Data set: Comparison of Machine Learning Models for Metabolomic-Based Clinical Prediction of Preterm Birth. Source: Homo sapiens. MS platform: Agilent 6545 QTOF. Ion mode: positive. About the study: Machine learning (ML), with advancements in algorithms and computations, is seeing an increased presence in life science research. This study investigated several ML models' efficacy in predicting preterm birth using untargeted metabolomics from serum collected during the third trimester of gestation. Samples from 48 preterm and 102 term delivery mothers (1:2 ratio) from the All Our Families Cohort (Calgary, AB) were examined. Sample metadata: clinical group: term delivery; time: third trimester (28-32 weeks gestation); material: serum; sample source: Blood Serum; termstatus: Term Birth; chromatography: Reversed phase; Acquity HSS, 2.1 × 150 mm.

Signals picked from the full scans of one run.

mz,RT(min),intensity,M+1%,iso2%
225.073,4.63,5.1e3,10,-
255.120,4.65,1.0e4,9,-
195.099,4.67,7.8e3,8,-
407.225,4.67,9.5e4,11,1
402.269,4.67,1.7e4,13,2
377.214,4.68,7.6e3,12,-
721.426,4.70,1.0e5,33,5
257.136,4.70,2.0e4,8,-
267.120,4.71,1.9e4,9,-
269.099,4.71,1.7e4,8,-
386.204,4.72,5.0e3,16,-
313.155,4.72,3.8e5,16,1
120.081,4.72,1.1e4,7,-
256.191,4.72,8.3e3,12,-
569.314,4.72,6.7e3,21,6
624.372,4.74,9.9e3,27,-
303.177,4.74,6.0e3,11,-
251.125,4.76,4.6e3,-,-
832.494,4.76,6.2e4,39,7
239.089,4.78,4.7e3,8,-
735.440,4.78,8.5e3,32,-
126.091,4.78,8.4e3,-,-
251.175,4.78,7.6e3,13,-
846.507,4.78,4.8e3,-,-
253.105,4.80,2.1e4,10,-
139.076,4.81,2.2e4,5,-
269.136,4.81,7.8e3,11,-
451.251,4.82,5.0e4,12,2
446.295,4.82,9.8e3,15,-
241.104,4.85,5.9e3,9,-
943.561,4.86,2.9e4,46,9
116.107,4.87,6.1e4,4,-
225.074,4.87,1.5e4,8,-
225.110,4.87,4.3e3,9,-
229.104,4.88,4.6e3,8,-
239.126,4.91,2.6e4,8,-
347.204,4.93,9.7e3,11,3
243.120,4.93,5.1e3,9,-
191.068,4.95,1.5e4,7,-
495.277,4.96,1.9e4,13,-
279.181,4.97,7.0e3,12,-
140.094,4.97,4.4e3,-,-
213.147,4.98,1.2e4,8,-
111.080,5.04,6.7e3,8,-
193.084,5.04,4.8e4,5,-
235.094,5.04,8.9e3,10,-
205.084,5.05,1.9e4,7,-
255.120,5.05,2.3e4,8,2
391.229,5.07,7.4e3,15,-
539.303,5.08,5.9e3,17,-
271.151,5.08,2.9e4,8,-
221.115,5.09,6.3e3,10,-
128.107,5.10,2.7e4,6,-
251.185,5.10,8.2e3,11,-
273.168,5.11,4.3e5,10,1
207.063,5.13,7.7e3,13,-
142.123,5.20,3.5e4,6,-
188.084,5.21,1.5e4,-,-
435.255,5.22,5.4e3,19,-
271.115,5.23,2.1e4,8,-
207.099,5.23,4.6e3,9,-
251.125,5.23,1.6e4,-,-
239.089,5.24,1.2e4,7,-
229.142,5.25,2.7e5,8,-
130.122,5.26,8.5e3,6,-
271.152,5.30,8.2e4,7,-
261.110,5.31,1.2e4,11,-
227.125,5.37,5.6e3,10,-
361.219,5.38,5.7e3,13,-
218.211,5.40,5.7e3,11,-
193.084,5.41,5.1e4,6,-
111.080,5.41,1.8e4,6,-
285.130,5.41,1.4e4,9,-
219.099,5.41,5.2e3,11,-
223.130,5.41,4.9e3,11,-
237.110,5.44,6.3e3,10,-
185.116,5.45,3.3e5,6,-
163.133,5.46,4.7e3,12,-
191.068,5.48,4.5e3,9,-
313.161,5.51,1.6e4,11,-
405.245,5.51,7.9e3,14,-
255.120,5.53,2.5e4,7,-
241.068,5.58,7.0e3,8,-
257.137,5.59,3.3e5,8,1
449.271,5.61,6.7e3,-,-
285.167,5.62,1.0e4,11,-
249.109,5.62,8.2e3,11,-
271.115,5.62,4.8e3,11,-
221.079,5.62,7.3e3,10,-
173.118,5.63,3.7e4,6,-
210.102,5.63,2.3e4,18,-
305.161,5.63,9.5e3,26,-
275.080,5.63,7.7e3,9,-
195.100,5.64,6.1e4,5,-
131.002,5.65,4.2e3,-,-
135.555,5.65,4.2e3,-,-
251.139,5.67,5.2e4,9,-
179.105,5.69,1.3e4,8,-
128.107,5.69,9.4e3,8,-
229.141,5.72,6.8e4,7,1
493.297,5.73,4.7e3,-,-
287.147,5.74,3.1e4,8,1
285.168,5.77,2.3e5,10,-
245.174,5.77,6.0e3,10,-
253.141,5.77,4.3e3,11,-
255.120,5.77,6.2e4,7,-
205.060,5.78,3.8e4,4,1
183.078,5.78,5.8e3,6,-
210.112,5.78,1.1e4,9,-
331.209,5.79,3.3e4,10,-
221.115,5.82,1.2e4,11,-
249.109,5.82,9.7e3,10,-
305.162,5.84,2.8e5,27,-
210.102,5.84,2.1e5,16,-
434.159,5.84,2.1e4,21,3
188.000,5.84,7.1e3,-,-
465.201,5.85,6.7e4,12,2
173.118,5.85,5.4e4,6,1
213.110,5.85,4.9e4,6,1
275.080,5.85,3.3e4,6,1
218.088,5.85,1.1e4,20,-
482.190,5.85,1.0e4,13,-
247.085,5.85,8.4e3,9,-
191.128,5.85,8.3e3,9,-
405.206,5.85,7.2e3,14,6
292.070,5.85,5.8e3,11,-
99.080,5.85,5.7e3,7,-
337.094,5.85,6.6e3,12,9
135.555,5.89,8.9e3,-,-
131.002,5.89,5.6e3,-,-
130.123,5.90,1.1e5,5,-
221.115,5.91,2.6e4,8,-
193.132,5.92,6.2e4,6,1
239.126,5.92,1.2e4,9,-
171.150,5.92,7.9e4,5,-
207.099,5.93,4.5e3,9,-
199.131,5.95,3.6e4,6,-
233.079,5.95,8.1e3,10,-
285.167,5.95,1.5e4,9,-
419.261,5.99,4.5e3,-,-
243.157,6.01,6.6e3,10,-
213.110,6.06,8.7e3,10,-
463.287,6.06,5.9e3,-,-
199.131,6.08,2.6e5,7,-
269.136,6.09,9.1e4,8,-
229.144,6.09,9.6e3,11,-
239.089,6.11,5.8e3,8,-
283.151,6.12,4.9e3,15,-
507.313,6.14,5.1e3,19,-
204.099,6.16,4.7e3,10,-
213.110,6.16,1.2e4,9,-
233.115,6.22,4.2e3,12,-
221.115,6.26,8.6e3,11,-
205.131,6.27,1.3e4,8,-
269.136,6.29,4.3e4,8,1
144.139,6.29,2.5e4,7,-
267.120,6.31,8.6e3,10,-
357.188,6.41,5.1e3,12,-
252.123,6.42,7.6e3,-,-
285.130,6.42,4.7e3,12,-
180.102,6.43,1.0e5,6,-
134.096,6.43,8.2e3,10,-
389.250,6.44,1.1e4,15,3
315.178,6.45,8.7e4,8,1
293.136,6.45,8.8e3,11,-
191.104,6.50,5.4e3,12,-
237.146,6.57,8.5e3,-,-
194.118,6.58,2.6e5,8,-
148.112,6.58,1.9e4,8,-
121.088,6.58,6.1e3,-,-
224.128,6.61,3.4e4,9,1
233.115,6.61,1.3e4,10,-
255.157,6.62,1.6e4,8,-
283.152,6.63,4.5e4,9,-
263.161,6.63,4.2e3,-,-
241.177,6.68,1.6e4,9,-
327.177,6.69,9.3e3,-,-
313.161,6.71,6.0e3,15,-
263.161,6.74,1.0e4,11,-
295.151,6.74,9.1e3,11,-
237.109,6.79,5.1e3,10,-
144.139,6.80,2.8e4,7,-
269.136,6.84,6.6e3,11,-
311.182,6.85,1.8e4,10,-
315.177,6.88,4.6e3,11,-
205.120,6.89,4.3e3,11,-
301.198,6.91,4.3e3,14,-
235.131,6.92,1.7e5,8,-
195.138,6.92,7.9e3,11,-
225.110,6.92,1.6e4,8,-
247.092,6.92,6.6e3,9,-
141.554,6.93,4.9e3,-,-
237.146,6.93,1.0e4,11,-
266.173,6.94,1.3e4,11,-
241.120,6.94,5.2e3,14,-
213.147,6.95,7.7e3,9,-
299.110,6.98,1.3e4,10,-
233.115,7.05,5.0e3,11,-
447.292,7.06,1.6e4,14,3
261.110,7.06,7.5e3,12,-
213.147,7.10,1.2e5,6,1
279.156,7.10,1.6e4,10,-
315.178,7.10,4.1e4,8,1
89.507,7.13,4.7e3,-,-
205.120,7.16,6.1e3,8,-
297.168,7.18,1.1e6,15,1
257.175,7.18,6.4e4,9,1
275.185,7.18,6.1e4,10,1
571.344,7.18,1.2e4,19,4
593.326,7.18,7.7e3,22,5
313.134,7.18,4.4e3,15,-
157.070,7.18,4.4e3,17,-
319.149,7.19,1.2e4,10,-
177.583,7.19,9.7e3,19,-
149.570,7.25,7.4e3,-,-
238.133,7.26,1.1e4,21,-
303.111,7.26,6.7e3,11,-
201.148,7.26,1.3e4,8,-
265.177,7.31,6.8e3,-,-
213.147,7.34,6.0e3,9,-
207.136,7.35,1.0e5,7,-
261.111,7.35,5.4e5,12,1
239.127,7.35,4.8e3,-,-
163.075,7.35,4.2e3,14,-
395.204,7.37,4.5e4,13,2
355.143,7.37,4.5e3,17,-
274.274,7.38,1.2e4,14,-
227.126,7.39,1.7e5,6,1
149.570,7.41,2.0e4,-,-
303.112,7.42,3.3e4,8,1
521.263,7.43,4.7e4,17,3
219.160,7.43,8.3e3,8,-
347.209,7.43,1.8e5,32,-
238.133,7.43,1.4e5,19,-
241.141,7.43,5.4e4,6,1
201.149,7.43,2.3e4,8,-
490.222,7.43,2.1e4,22,4
246.119,7.43,1.2e4,23,-
538.253,7.43,8.7e3,17,-
320.101,7.43,5.9e3,10,-
188.000,7.43,5.7e3,7,23
127.112,7.43,5.6e3,-,-
251.125,7.44,7.4e3,11,-
131.002,7.47,4.3e3,-,-
313.198,7.48,4.9e3,16,-
293.136,7.50,6.1e3,13,-
237.146,7.50,2.0e4,-,-
263.161,7.51,1.4e4,12,-
283.151,7.52,2.2e4,10,1
407.203,7.56,5.8e3,14,-
207.136,7.56,5.5e3,-,-
158.154,7.59,4.8e3,9,-
192.139,7.61,5.3e4,8,1
214.121,7.61,4.9e4,9,1
505.334,7.66,1.7e4,19,3
286.143,7.66,1.4e4,15,-
89.507,7.67,4.7e3,-,-
277.141,7.68,5.0e3,13,-
355.209,7.69,5.2e4,11,1
251.181,7.69,4.7e3,8,-
250.178,7.71,5.7e4,-,-
279.156,7.71,9.9e3,13,-
228.196,7.71,4.4e3,13,-
259.094,7.73,6.3e3,12,-
311.183,7.74,3.2e4,9,1
208.134,7.74,8.5e3,10,-
451.230,7.75,9.3e3,17,-
351.177,7.76,6.6e3,13,-
255.168,7.79,1.7e4,8,-
263.161,7.79,6.6e3,-,-
349.198,7.83,6.3e3,16,-
158.154,7.84,3.4e4,6,-
391.208,7.85,6.3e3,18,-
323.055,7.86,6.9e3,14,27
241.029,7.94,9.2e3,11,-
149.515,7.95,1.2e4,-,-
170.028,7.95,8.9e3,19,-
407.204,7.98,1.5e5,14,1
225.196,7.99,4.6e3,13,-
277.141,7.99,5.0e3,15,-
271.188,8.01,2.4e4,10,-
221.151,8.04,4.8e3,11,-
407.204,8.11,7.2e4,13,2
255.157,8.13,9.3e3,10,-
263.161,8.21,1.9e4,11,-
299.146,8.22,6.5e3,13,-
240.121,8.22,1.1e4,9,-
563.376,8.24,1.5e4,20,3
220.134,8.24,7.8e5,13,1
174.129,8.25,2.4e5,8,-
409.162,8.26,2.9e4,15,2
391.209,8.28,3.8e4,-,-
325.198,8.30,2.8e4,10,2
172.170,8.33,1.9e4,9,-
254.121,8.36,1.5e4,11,-
311.146,8.37,5.4e3,10,-
391.210,8.38,6.2e5,20,2
759.429,8.38,3.6e4,29,5
386.253,8.38,2.5e4,14,2
369.227,8.38,2.0e4,14,2
351.216,8.38,1.7e4,16,4
263.162,8.38,1.4e4,11,-
204.091,8.38,8.1e3,21,-
277.179,8.40,9.2e3,14,-
367.172,8.40,5.6e3,14,-
245.079,8.41,2.8e5,9,1
149.024,8.41,5.2e4,6,-
177.055,8.41,1.8e4,8,-
223.097,8.41,1.1e4,11,-
151.539,8.41,6.3e3,15,-
467.167,8.41,4.9e3,19,-
299.182,8.42,7.1e3,13,-
209.154,8.53,6.0e3,11,-
222.150,8.54,6.7e5,12,1
176.144,8.54,4.1e4,8,-
437.193,8.59,1.1e4,19,3
333.167,8.62,6.5e3,19,-
277.178,8.68,2.8e4,11,-
311.183,8.69,9.1e4,9,1
383.240,8.71,7.1e4,13,1
309.160,8.76,2.0e4,14,-
621.417,8.78,9.3e3,23,5
391.209,8.80,2.1e5,16,1
412.321,8.84,1.9e5,23,2
409.175,8.85,1.3e5,13,1
387.193,8.85,1.5e4,15,3
194.118,8.86,4.7e3,13,-
411.205,8.94,4.2e3,23,-
497.271,8.94,5.3e3,19,-
425.214,8.96,9.7e3,15,-
437.194,8.99,2.4e5,22,2
415.211,8.99,2.1e4,16,2
432.238,8.99,1.6e4,15,2
453.166,8.99,6.2e3,18,7
234.149,9.00,1.6e4,9,-
468.308,9.02,4.9e3,22,-
176.143,9.05,7.5e3,11,-
270.149,9.06,1.5e5,12,1
237.168,9.08,6.7e4,5,-
236.165,9.11,5.1e5,-,-
519.349,9.11,4.7e3,23,-
190.159,9.12,1.9e4,11,-
517.172,9.20,4.4e4,13,2
467.261,9.21,1.2e4,16,3
475.323,9.21,4.5e3,-,-
249.183,9.27,1.6e5,10,1
227.201,9.27,6.6e3,14,-
335.183,9.30,3.8e4,12,2
679.459,9.34,5.4e3,26,7
494.323,9.35,5.7e3,20,-
437.193,9.38,5.8e3,22,-
253.141,9.38,3.4e4,7,1
274.180,9.42,5.5e3,17,-
198.601,9.43,5.5e3,23,-
276.196,9.43,2.5e5,13,1
161.096,9.43,7.2e3,12,-
366.164,9.43,6.1e3,19,-
336.195,9.43,4.4e3,38,-
219.115,9.44,9.0e3,21,-
249.183,9.51,4.3e3,-,-
368.115,9.51,1.1e4,12,54
346.133,9.51,9.0e3,14,50
359.218,9.51,4.8e3,17,-
341.208,9.53,4.8e3,18,-
520.339,9.54,3.2e4,19,2
542.321,9.54,9.8e3,20,-
279.647,9.55,4.3e3,-,-
621.417,9.57,4.6e3,27,7
525.303,9.63,3.2e4,21,3
453.245,9.64,4.3e3,20,-
478.292,9.64,6.2e3,19,-
577.391,9.67,4.8e3,28,-
520.340,9.72,3.2e5,26,3
542.322,9.72,3.0e5,24,-
279.647,9.72,2.4e4,24,-
104.107,9.72,5.8e3,6,-
539.313,9.72,5.1e3,47,-
544.338,9.74,5.3e4,18,2
566.321,9.74,3.9e4,20,-
453.245,9.75,4.9e3,18,-
291.647,9.75,4.2e3,-,-
241.178,9.78,3.1e4,7,-
518.321,9.90,4.4e3,24,-
496.339,9.91,1.6e4,17,3
310.157,9.95,5.9e4,10,23
291.196,9.96,1.8e5,14,1
276.160,9.96,6.5e4,10,1
347.183,9.97,5.9e4,13,1
325.200,9.97,9.9e3,16,5
331.187,9.97,4.9e3,-,-
185.588,9.97,4.2e3,-,-
454.292,10.03,7.6e3,17,-
679.459,10.06,4.6e3,27,-
267.647,10.12,1.6e4,24,-
496.340,10.12,2.0e5,20,2
518.322,10.12,1.6e5,19,2
568.336,10.14,5.3e3,26,5
546.354,10.15,7.2e3,22,5
289.154,10.15,1.9e4,8,-
343.224,10.23,5.5e3,18,-
